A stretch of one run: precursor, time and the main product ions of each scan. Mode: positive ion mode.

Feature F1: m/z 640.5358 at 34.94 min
640.5341/1.00
638.6198/0.02
638.4736/0.01
637.4098/0.01
625.4821/0.02
623.5260/0.01
622.4660/0.01
570.2374/0.02
533.3430/0.02
475.3868/0.01
435.3415/0.02
430.2899/0.01
394.8738/0.02
392.3385/0.02
377.3379/0.02
359.3137/0.03
353.1988/0.02
331.2995/0.02
329.3167/0.04
326.1346/0.01
319.2796/0.03
310.6984/0.02
302.2714/0.05
301.2714/0.35
290.8280/0.01
272.1537/0.02
133.0876/0.02
113.1289/0.02

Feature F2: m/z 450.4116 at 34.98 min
438.2976/0.05
433.3900/0.23
433.1201/0.03
431.8523/0.05
429.3489/0.09
402.4677/0.04
401.4771/0.08
394.1698/0.05
371.1659/0.10
344.3250/0.15
343.3191/1.00
303.2970/0.08
287.2669/0.08
286.8809/0.06
286.2894/0.06
285.9102/0.04
285.2761/0.71
285.1581/0.04
269.2467/0.07
255.1823/0.06
196.9075/0.06
141.1618/0.06
131.1019/0.10
111.1160/0.04
92.0577/0.09
80.8730/0.04

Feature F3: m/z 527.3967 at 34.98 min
525.2819/0.75
503.3076/0.19
502.3108/0.22
485.2658/0.23
483.2812/0.16
481.2441/0.23
471.4368/0.15
465.2489/0.26
463.3524/0.15
448.4050/0.17
443.2378/0.14
404.4175/0.18
397.2719/0.18
385.3874/0.15
378.1871/0.18
377.2186/0.22
362.2269/0.19
343.3401/0.23
341.3609/0.29
327.1961/1.00
309.1867/0.34
284.1765/0.24
133.0780/0.37
102.1192/0.18

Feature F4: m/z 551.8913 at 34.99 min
525.2837/0.35
514.3911/0.28
513.3589/0.31
503.2814/0.27
501.3548/0.30
483.3455/0.46
469.3920/0.27
425.3612/0.32
422.3955/0.31
422.2372/0.26
407.1371/0.28
397.2407/0.49
395.2147/0.34
386.3551/0.43
385.3653/0.52
377.2178/0.79
341.3515/0.40
314.7352/0.26
309.1909/0.27
305.1428/0.33
298.3428/1.00
285.2885/0.49
283.1916/0.36
254.1429/0.39
133.0794/0.54
113.1289/0.30
105.0659/0.30
97.0931/0.27

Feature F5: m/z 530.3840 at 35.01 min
528.3059/0.29
525.2851/1.00
479.2443/0.20
427.3007/0.36
421.2682/0.20
419.2179/0.21
399.2658/0.25
396.2175/0.22
385.3672/0.32
377.2166/0.26
356.2301/0.20
349.2027/0.24
342.3527/0.19
333.1857/0.41
319.1284/0.19
297.3074/0.21
287.1376/0.33
281.1002/0.20
275.1689/0.34
133.0825/0.38
117.0909/0.24

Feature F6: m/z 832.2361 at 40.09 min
832.2452/0.27
818.2279/0.14
596.1170/0.11
577.1281/0.20
564.8567/0.16
560.8836/0.25
530.5096/0.18
504.1146/0.27
431.0806/0.19
430.9203/0.22
425.1879/0.13
382.0486/0.14
371.1268/0.11
360.2733/0.10
359.0206/0.26
357.0795/0.14
356.0688/1.00
355.0727/0.30
345.9623/0.13
301.0522/0.35
300.0803/0.25
299.0541/0.43
286.0139/0.12
285.0013/0.21
282.0639/0.10
281.0494/0.25
266.9998/0.27
226.0359/0.11

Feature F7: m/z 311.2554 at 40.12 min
311.2581/1.00
309.1308/0.07
308.8020/0.01
296.0365/0.04
295.3339/0.03
294.0089/0.02
271.2537/0.12
271.1316/0.04
217.2384/0.04

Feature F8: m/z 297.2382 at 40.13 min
297.2378/1.00
295.2201/0.15
282.0645/0.15
265.0285/0.18
162.9922/0.09
107.0971/0.16

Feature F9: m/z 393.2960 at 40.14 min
393.2914/1.00
391.1805/0.17
370.1125/0.05
369.9121/0.09
356.2783/0.14
355.2537/0.08
354.9906/0.05
354.2810/0.06
345.1857/0.07
342.0037/0.06
339.2457/0.09
332.0366/0.10
252.1322/0.11
249.1230/0.11
191.0890/0.02
153.0702/0.08
149.0228/0.08
95.0431/0.05

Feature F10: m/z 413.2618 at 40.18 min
413.2630/1.00
382.1285/0.07
372.4517/0.03
334.3081/0.02
311.2403/0.13
301.1364/0.63
275.1414/0.02
221.7543/0.10

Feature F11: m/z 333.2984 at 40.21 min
331.1985/1.00
299.2543/0.42
225.9370/0.23
135.1044/0.85
121.0258/0.58
112.0844/0.28

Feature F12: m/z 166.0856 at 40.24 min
105.0660/1.00
95.9476/0.28

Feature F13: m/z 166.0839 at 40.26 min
115.0551/0.20
107.0847/0.21
105.0659/1.00
103.0549/0.31

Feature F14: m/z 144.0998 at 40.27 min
139.0106/0.40
113.5681/0.18
113.0286/1.00
112.0304/0.19

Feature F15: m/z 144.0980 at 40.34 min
127.0852/0.42
113.0255/1.00
91.0330/0.11

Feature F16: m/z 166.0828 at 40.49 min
107.0769/0.23
106.0656/0.34
105.8646/0.08
105.0677/1.00

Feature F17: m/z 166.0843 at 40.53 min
130.8678/0.05
118.0293/0.14
109.0651/0.14
108.0261/0.26
105.0690/1.00
104.8684/0.07
95.0594/0.25

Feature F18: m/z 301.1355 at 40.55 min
301.1372/1.00
299.1710/0.25
288.0805/0.41
286.2340/0.33
284.1440/0.33
282.9080/0.22
279.8110/0.19
270.2851/0.07
270.0647/0.40
265.2729/0.22
137.0615/0.25
135.0480/0.18
123.1095/0.39
119.0783/0.25
116.8971/0.10
111.0358/0.25
109.0890/0.39

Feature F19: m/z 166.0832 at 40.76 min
149.1085/0.19
126.0461/0.24
122.0882/0.19
105.0649/1.00

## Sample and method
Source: Bacteria (unidentified marine isolate)
Mass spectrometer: micrOTOF-Q II
Sample: extract: ethyl acetate; insecticidal activity class: C; method: C18 reverse phase, ESI positive, micrOTOF-Q II; medium: A1 liquid medium; material: bacterial culture extract
Title: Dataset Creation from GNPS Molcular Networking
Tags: Marine, Bacteria
